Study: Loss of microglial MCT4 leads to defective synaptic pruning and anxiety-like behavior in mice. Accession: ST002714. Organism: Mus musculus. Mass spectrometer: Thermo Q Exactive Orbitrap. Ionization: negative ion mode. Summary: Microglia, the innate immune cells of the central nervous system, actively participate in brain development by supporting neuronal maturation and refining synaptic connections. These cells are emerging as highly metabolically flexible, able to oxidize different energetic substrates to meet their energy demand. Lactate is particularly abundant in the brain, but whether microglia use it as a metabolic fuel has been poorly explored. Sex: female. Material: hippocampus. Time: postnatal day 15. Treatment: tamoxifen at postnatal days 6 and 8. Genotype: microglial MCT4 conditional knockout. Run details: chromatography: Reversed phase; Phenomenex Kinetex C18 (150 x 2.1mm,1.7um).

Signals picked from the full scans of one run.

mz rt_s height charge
652.925 48 2.8e4 -
127.995 48 2.7e4 -
376.926 48 2.6e4 -
664.983 48 2.5e4 -
820.825 48 2.3e4 -
476.937 48 2.2e4 -
542.928 48 2.2e4 -
610.857 48 2.2e4 -
171.026 48 2.1e4 -
748.944 48 2.1e4 -
650.967 48 2.1e4 -
708.833 48 2.0e4 -
210.007 48 1.9e4 -
460.963 48 1.8e4 -
818.867 48 1.8e4 -
692.859 48 1.8e4 -
684.914 48 1.7e4 -
458.930 48 1.7e4 -
556.907 48 1.6e4 -
534.903 48 1.6e4 -
462.922 48 1.6e4 -
806.812 48 1.5e4 -
198.981 48 1.3e4 -
230.046 48 1.1e4 -
872.839 48 9.6e3 -
630.902 48 7.6e4 -
488.919 48 7.1e4 -
696.931 48 6.5e4 -
682.915 48 6.4e4 -
638.889 48 6.1e4 -
472.945 48 5.9e4 -
460.924 48 5.9e4 -
712.905 48 5.6e4 -
680.957 48 5.2e4 -
586.897 48 5.2e4 -
698.888 48 5.1e4 -
504.893 48 4.8e4 -
137.995 48 4.4e4 -
542.870 48 3.3e4 -
668.899 48 3.2e4 -
